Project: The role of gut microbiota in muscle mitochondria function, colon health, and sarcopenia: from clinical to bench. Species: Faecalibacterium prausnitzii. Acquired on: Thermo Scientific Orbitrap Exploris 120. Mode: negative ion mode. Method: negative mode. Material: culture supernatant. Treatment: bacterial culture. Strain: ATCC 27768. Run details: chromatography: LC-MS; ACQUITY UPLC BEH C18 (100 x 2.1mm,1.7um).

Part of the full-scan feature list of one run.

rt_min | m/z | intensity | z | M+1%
3.23 | 381.1 | 1.2e6 | - | -
3.23 | 324.2 | 1.1e6 | - | -
3.23 | 233.0 | 9.7e5 | - | -
3.23 | 155.0 | 9.5e5 | - | -
3.23 | 420.2 | 8.9e5 | 1 | 19
3.23 | 371.2 | 8.4e5 | - | -
3.23 | 429.2 | 8.4e5 | 1 | 21
3.23 | 202.1 | 7.6e5 | - | -
3.23 | 392.2 | 5.9e5 | - | -
3.23 | 118.1 | 5.5e5 | - | -
3.23 | 273.1 | 5.1e5 | - | -
3.23 | 274.1 | 4.8e5 | - | -
3.23 | 502.2 | 4.6e5 | - | -
3.23 | 335.1 | 4.2e5 | - | -
3.23 | 375.2 | 4.1e5 | - | -
3.23 | 477.2 | 4.1e5 | - | -
3.23 | 450.2 | 3.8e5 | 1 | 46
3.23 | 242.0 | 3.7e5 | - | -
3.23 | 361.2 | 3.6e5 | - | -
3.23 | 391.2 | 3.2e5 | - | -
3.23 | 551.8 | 3.1e5 | - | -
3.23 | 449.2 | 2.7e5 | - | -
3.23 | 402.2 | 2.7e5 | - | -
3.23 | 709.3 | 2.7e5 | - | -
3.23 | 222.1 | 2.7e5 | - | -
3.23 | 581.3 | 2.5e5 | 1 | 29
3.23 | 405.2 | 2.5e5 | - | -
3.23 | 363.1 | 2.4e5 | - | -
3.23 | 232.1 | 2.4e5 | - | -
3.23 | 812.4 | 2.4e5 | - | -
3.23 | 438.2 | 2.4e5 | - | -
3.23 | 206.1 | 2.3e5 | - | -
3.23 | 374.7 | 2.2e5 | - | -
3.23 | 504.2 | 2.1e5 | - | -
3.23 | 411.2 | 2.0e5 | - | -
3.23 | 494.2 | 1.9e5 | - | -
3.23 | 709.8 | 1.4e5 | - | -
3.23 | 83.4 | 1.3e5 | - | -
3.23 | 96.0 | 1.3e5 | - | -
3.23 | 236.1 | 1.3e5 | - | -
3.23 | 210.1 | 1.2e5 | - | -
3.23 | 383.1 | 1.2e5 | - | -
3.24 | 145.1 | 2.6e6 | - | -
3.24 | 328.2 | 2.4e6 | - | -
3.24 | 415.2 | 1.6e6 | - | -
3.24 | 171.1 | 1.5e6 | - | -
3.24 | 428.2 | 1.4e6 | - | -
3.24 | 576.3 | 1.2e6 | 1 | 31
3.24 | 573.3 | 1.2e6 | - | -
3.24 | 286.1 | 8.6e5 | - | -
3.24 | 469.2 | 7.2e5 | - | -
3.24 | 399.2 | 6.8e5 | - | -
3.24 | 347.1 | 6.5e5 | - | -
3.24 | 560.2 | 5.2e5 | - | -
3.24 | 459.2 | 4.3e5 | 1 | 32
3.24 | 441.2 | 4.2e5 | - | -
3.24 | 321.1 | 3.3e5 | - | -
3.24 | 413.2 | 3.2e5 | - | -
3.24 | 326.1 | 3.0e5 | - | -
3.24 | 632.3 | 2.8e5 | - | -
3.24 | 486.2 | 2.7e5 | - | -
3.24 | 127.0 | 2.7e5 | - | -
3.24 | 388.2 | 2.7e5 | - | -
3.24 | 204.1 | 2.6e5 | - | -
3.24 | 218.1 | 2.5e5 | - | -
3.24 | 563.2 | 2.3e5 | - | -
3.24 | 235.1 | 2.0e5 | - | -
3.24 | 472.2 | 1.6e5 | - | -
3.24 | 806.4 | 1.6e5 | - | -
3.24 | 548.3 | 1.3e5 | - | -
3.25 | 275.1 | 2.6e6 | - | -
3.25 | 175.1 | 2.3e6 | - | -
3.25 | 330.1 | 1.5e6 | - | -
3.25 | 299.0 | 1.4e6 | - | -
3.25 | 247.0 | 8.4e5 | - | -
3.25 | 255.2 | 7.1e5 | - | -
3.25 | 376.2 | 3.9e5 | - | -
3.25 | 417.0 | 3.6e5 | 1 | 44
3.25 | 226.1 | 3.5e5 | - | -
3.25 | 528.3 | 3.5e5 | - | -
3.25 | 110.0 | 1.8e5 | - | -
3.25 | 424.1 | 1.6e5 | - | -
3.26 | 209.1 | 9.2e5 | - | -
3.26 | 351.1 | 7.0e5 | - | -
3.26 | 476.2 | 6.2e5 | - | -
3.26 | 484.2 | 4.6e5 | - | -
3.26 | 153.1 | 4.5e5 | - | -
3.26 | 449.7 | 4.4e5 | - | -
3.26 | 74.0 | 3.6e5 | - | -
3.26 | 340.1 | 3.2e5 | - | -
3.26 | 357.2 | 2.4e5 | - | -
3.26 | 353.1 | 2.3e5 | - | -
3.26 | 169.1 | 1.2e5 | - | -
3.27 | 213.1 | 1.9e6 | - | -
3.27 | 540.3 | 1.6e6 | 1 | 28
3.27 | 239.1 | 1.5e6 | 1 | 13
3.27 | 84.0 | 1.2e6 | - | -
3.27 | 406.2 | 1.0e6 | - | -
3.27 | 245.0 | 9.3e5 | - | -
3.27 | 385.2 | 9.1e5 | - | -
3.27 | 483.2 | 7.7e5 | - | -
3.27 | 241.1 | 6.9e5 | - | -
3.27 | 250.1 | 6.8e5 | - | -
3.27 | 377.2 | 6.6e5 | - | -
3.27 | 390.2 | 6.5e5 | - | -
3.27 | 270.1 | 6.2e5 | - | -
3.27 | 526.3 | 6.1e5 | 1 | 35
3.27 | 658.9 | 5.7e5 | - | -
3.27 | 337.1 | 5.3e5 | - | -
3.27 | 196.1 | 4.7e5 | - | -
3.27 | 422.2 | 4.4e5 | - | -
3.27 | 84.2 | 4.0e5 | - | -
3.27 | 365.2 | 3.9e5 | - | -
3.27 | 408.2 | 3.5e5 | - | -
3.27 | 501.2 | 3.4e5 | - | -
3.27 | 810.4 | 3.3e5 | - | -
3.27 | 659.4 | 3.2e5 | - | -
3.27 | 382.0 | 3.2e5 | - | -
3.27 | 552.3 | 3.0e5 | - | -
3.27 | 279.1 | 2.6e5 | - | -
3.27 | 436.2 | 2.4e5 | - | -
3.27 | 463.2 | 1.8e5 | - | -
3.27 | 195.1 | 1.7e5 | - | -
3.27 | 197.1 | 1.6e5 | - | -
3.27 | 400.2 | 1.6e5 | - | -
3.27 | 91.0 | 1.5e5 | - | -
3.27 | 547.3 | 1.5e5 | - | -
3.27 | 585.3 | 1.4e5 | - | -
3.27 | 496.3 | 1.3e5 | - | -
3.27 | 572.3 | 1.3e5 | - | -
3.27 | 807.4 | 1.3e5 | - | -
3.29 | 1023.6 | 1.6e6 | 1 | 55
3.29 | 598.3 | 1.5e6 | 1 | 29
3.29 | 618.3 | 4.7e5 | 1 | 31
3.29 | 282.1 | 2.3e5 | - | -
3.29 | 167.0 | 2.3e5 | - | -
3.29 | 605.3 | 2.2e5 | - | -
3.29 | 310.1 | 2.2e5 | - | -
3.29 | 621.3 | 1.6e5 | - | -
3.29 | 684.4 | 1.4e5 | - | -
3.31 | 457.3 | 7.2e5 | 1 | 22
3.31 | 795.5 | 7.1e5 | - | -
3.31 | 404.1 | 3.5e5 | - | -
3.31 | 420.2 | 2.0e5 | - | -
3.32 | 415.2 | 2.8e6 | 1 | 19
3.32 | 286.1 | 2.4e6 | - | -
3.32 | 793.4 | 2.0e6 | 1 | 40
3.32 | 396.7 | 1.7e6 | - | -
3.32 | 292.2 | 9.9e5 | - | -
3.32 | 516.2 | 8.3e5 | - | -
3.32 | 357.3 | 6.3e5 | - | -
3.32 | 296.0 | 5.4e5 | 1 | 22
3.32 | 241.1 | 5.3e5 | - | -
3.32 | 367.1 | 4.7e5 | - | -
3.32 | 225.1 | 4.6e5 | - | -
3.32 | 597.3 | 4.2e5 | - | -
3.32 | 773.4 | 2.9e5 | - | -
3.32 | 336.1 | 2.4e5 | - | -
3.32 | 571.3 | 2.0e5 | - | -
3.32 | 192.0 | 1.9e5 | - | -
3.32 | 333.1 | 1.8e5 | - | -
3.32 | 438.2 | 1.7e5 | - | -
3.32 | 617.3 | 1.6e5 | - | -
3.32 | 664.3 | 1.3e5 | - | -
3.32 | 450.2 | 1.1e5 | - | -
3.33 | 200.1 | 2.9e6 | - | -
3.33 | 244.1 | 2.8e6 | 1 | 14
3.33 | 274.1 | 7.4e5 | - | -
3.33 | 513.2 | 5.0e5 | 1 | 37
3.33 | 522.2 | 3.7e5 | - | -
3.33 | 390.1 | 3.2e5 | - | -
3.33 | 186.1 | 2.8e5 | - | -
3.35 | 314.1 | 2.9e6 | - | -
3.35 | 145.1 | 2.3e6 | - | -
3.35 | 273.1 | 2.1e6 | - | -
3.35 | 401.2 | 2.0e6 | 1 | 16
3.35 | 149.0 | 1.5e6 | - | -
3.35 | 278.0 | 1.2e6 | - | -
3.35 | 289.1 | 9.9e5 | - | -
3.35 | 455.2 | 9.0e5 | - | -
3.35 | 262.0 | 8.6e5 | - | -
3.35 | 642.3 | 5.6e5 | - | -
3.35 | 248.0 | 3.6e5 | - | -
3.35 | 371.2 | 3.0e5 | - | -
3.35 | 323.1 | 2.9e5 | - | -
3.35 | 761.9 | 2.7e5 | - | -
3.35 | 214.1 | 2.6e5 | - | -
3.35 | 857.4 | 2.6e5 | - | -
3.35 | 386.2 | 2.3e5 | - | -
3.35 | 827.4 | 2.2e5 | - | -
3.35 | 407.2 | 2.0e5 | - | -
3.35 | 475.2 | 1.7e5 | - | -
3.35 | 220.1 | 1.7e5 | - | -
3.35 | 269.2 | 1.7e5 | - | -
3.35 | 624.3 | 1.5e5 | - | -
3.35 | 462.2 | 1.4e5 | - | -
3.35 | 512.2 | 1.3e5 | - | -
3.35 | 487.2 | 1.3e5 | - | -
3.35 | 1034.1 | 1.2e5 | - | -
3.35 | 322.1 | 1.1e5 | - | -
